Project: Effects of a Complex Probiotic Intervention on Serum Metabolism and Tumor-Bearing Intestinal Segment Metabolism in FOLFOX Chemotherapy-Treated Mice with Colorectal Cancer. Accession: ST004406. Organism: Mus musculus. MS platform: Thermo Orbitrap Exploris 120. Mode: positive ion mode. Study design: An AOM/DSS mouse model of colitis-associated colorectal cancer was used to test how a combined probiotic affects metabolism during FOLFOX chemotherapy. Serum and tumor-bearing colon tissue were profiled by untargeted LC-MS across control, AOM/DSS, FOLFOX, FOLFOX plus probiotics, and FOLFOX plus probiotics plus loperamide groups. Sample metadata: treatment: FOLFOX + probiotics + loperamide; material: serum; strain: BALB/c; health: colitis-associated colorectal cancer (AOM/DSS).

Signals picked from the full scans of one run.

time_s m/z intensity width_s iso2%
235 189.160 2.2e5 20 -
236 311.124 8.1e4 5 -
237 184.073 1.4e6 3 -
237 256.095 1.3e6 5 -
237 278.076 1.1e6 4 -
237 280.035 7.8e5 3 -
237 294.051 3.6e5 4 -
237 206.055 3.4e5 3 -
237 266.160 2.8e5 3 -
237 220.118 1.7e5 3 -
237 296.087 1.1e5 4 -
237 241.155 1.0e5 15 -
237 260.161 9.8e4 3 -
237 198.124 7.5e4 99 -
238 260.172 3.4e5 5 -
238 129.102 3.4e5 7 -
239 306.155 8.5e5 2 -
239 219.098 5.5e5 5 -
239 162.076 3.3e5 7 -
239 205.118 1.2e5 3 -
239 257.150 9.0e4 13 -
239 107.967 8.8e4 18 -
240 245.113 6.5e5 3 -
240 308.091 1.8e5 3 -
240 263.112 1.1e5 3 -
240 121.069 1.0e5 5 -
240 197.140 1.0e5 18 -
240 227.103 7.7e4 4 -
241 261.145 2.4e6 3 -
241 213.124 1.6e6 7 -
241 314.124 3.8e5 4 -
241 199.991 9.7e4 7 -
241 178.009 8.9e4 7 -
242 246.145 9.8e5 3 -
242 286.140 5.0e5 4 -
242 289.126 2.0e5 18 -
242 429.211 8.1e4 18 -
243 250.178 1.7e5 19 -
243 207.098 1.6e5 6 -
244 227.114 5.9e5 4 -
244 266.173 1.0e5 19 -
244 144.928 9.7e4 19 -
244 281.049 1.4e5 18 -
244 301.141 1.0e5 18 -
244 260.053 6.8e4 7 -
245 156.077 2.3e6 11 -
245 122.081 5.5e5 18 -
245 174.135 2.2e5 3 -
245 110.071 1.9e5 16 -
245 275.135 1.5e5 3 -
245 137.107 1.1e5 20 -
245 174.099 9.9e4 7 -
246 231.098 4.4e5 6 -
246 259.140 1.3e5 5 -
246 289.151 1.3e5 3 -
246 227.064 8.6e4 4 -
247 205.082 2.5e6 5 -
247 84.044 9.3e5 4 -
247 133.061 5.6e5 7 -
247 295.096 3.7e5 5 -
247 249.108 3.6e5 10 -
247 332.157 2.5e5 3 -
247 188.055 2.4e5 5 -
248 310.176 1.6e6 5 -
248 134.045 6.9e5 7 -
248 142.939 6.6e5 6 -
248 276.196 5.0e5 5 -
248 88.039 1.8e5 7 -
248 191.066 1.8e5 5 -
248 158.913 1.8e5 5 -
248 220.916 1.3e5 4 -
248 116.034 1.0e5 6 -
248 240.906 9.4e4 4 -
248 218.975 8.1e4 4 -
248 128.071 2.4e6 21 -
248 333.140 2.2e6 2 -
248 144.982 5.8e5 54 45
248 144.066 3.8e5 34 -
248 215.081 1.5e5 7 -
248 244.191 1.0e5 95 -
248 212.164 7.6e4 94 -
249 226.084 1.2e6 6 -
249 83.060 9.4e5 32 -
249 262.888 4.9e5 5 -
249 262.103 4.2e5 4 -
249 242.079 3.7e5 6 -
249 336.087 3.1e5 4 -
249 213.066 3.0e5 40 -
249 382.837 2.7e5 5 -
249 278.862 2.6e5 5 -
249 288.253 2.6e5 6 -
249 114.055 2.6e5 31 -
249 164.046 2.4e5 7 -
249 293.098 2.3e5 3 -
249 309.129 2.3e5 4 -
249 398.812 2.0e5 5 -
249 298.101 1.9e5 5 -
249 202.071 1.6e5 7 -
249 259.093 1.4e5 4 -
249 175.071 1.1e5 9 -
249 256.094 1.0e5 6 -
249 213.087 9.3e4 4 -
249 502.787 8.9e4 5 -
249 518.761 8.6e4 5 -
250 235.092 1.4e6 4 -
250 84.044 9.7e5 5 -
250 305.146 6.9e5 4 -
250 154.074 6.0e5 8 -
250 166.053 4.0e5 7 -
250 132.066 3.5e5 9 -
250 150.058 1.9e5 14 -
250 337.143 1.7e5 109 -
250 166.086 1.5e5 68 -
250 496.340 1.1e5 5 -
250 182.081 1.1e5 44 -
250 149.064 1.0e5 7 -
250 300.844 9.9e4 5 -
250 160.080 8.9e4 5 -
250 155.046 8.6e4 22 -
250 148.074 8.0e4 10 -
250 142.061 7.8e4 17 -
250 408.180 7.3e4 54 -
251 365.174 1.9e5 9 -
251 164.921 1.7e5 10 -
251 285.119 1.3e5 9 -
251 180.895 1.2e5 16 -
251 335.074 1.2e5 3 -
251 247.129 3.0e5 9 -
251 271.129 1.2e5 10 -
252 170.093 2.5e6 60 -
252 203.139 5.0e5 10 -
252 232.141 3.8e5 7 -
252 174.135 1.8e5 10 -
252 188.176 1.2e5 66 -
252 229.155 1.2e5 10 -
252 226.119 7.9e4 29 -
253 233.113 2.1e5 3 -
253 351.159 2.1e5 10 -
253 174.099 1.2e5 10 -
253 257.150 8.4e4 11 -
253 195.003 7.3e4 10 -
253 568.185 7.3e4 4 -
254 173.021 2.7e5 10 -
254 204.134 1.5e5 14 -
254 180.088 1.4e5 4 -
254 216.985 1.3e5 9 -
254 98.984 1.1e5 10 -
254 182.058 7.0e4 5 -
255 327.080 4.3e5 3 -
255 305.098 3.0e5 3 -
255 186.099 1.1e5 12 -
255 198.085 1.1e5 14 -
255 280.092 9.5e4 14 -
255 256.129 6.9e4 40 -
255 140.118 1.3e5 64 -
255 212.043 9.0e4 4 -
256 962.967 8.8e4 3 -
257 266.160 4.7e5 5 -
257 304.162 1.3e5 6 -
258 597.786 3.8e5 5 -
258 407.229 1.3e5 8 -
259 397.256 1.2e5 5 -
259 272.172 8.8e4 6 -
260 140.093 5.0e5 19 -
260 551.239 1.2e5 5 -
261 156.068 1.5e5 10 -
261 156.949 8.0e4 29 -
262 289.126 3.3e5 18 -
262 128.954 7.7e4 27 -
262 369.225 7.2e4 5 -
263 263.160 1.8e5 26 -
263 198.135 1.1e5 6 -
263 269.115 7.7e4 6 -
263 156.069 2.2e5 12 -
263 537.223 7.5e4 5 -
263 158.104 7.5e4 16 -
264 277.103 2.4e5 6 -
264 320.109 1.2e5 3 -
265 255.134 5.7e5 10 -
265 249.072 9.4e4 4 -
266 404.175 2.5e5 6 -
266 143.082 9.9e4 49 -
266 247.140 7.7e4 8 -
267 83.060 9.2e5 9 -
267 712.831 6.0e5 5 -
267 332.193 1.2e5 8 -
267 156.088 1.0e5 39 -
267 723.822 8.1e4 4 -
267 337.172 2.1e6 10 2
267 225.124 1.9e6 9 -
267 662.307 4.1e5 3 -
267 239.139 2.0e5 18 -
268 295.150 2.0e5 13 -
268 108.056 1.2e5 43 -
269 291.130 1.1e5 6 -
271 187.144 9.4e4 6 -
271 346.690 7.5e4 5 -
272 783.334 1.1e5 2 -
272 142.086 7.5e4 33 -
272 233.150 9.8e5 3 -
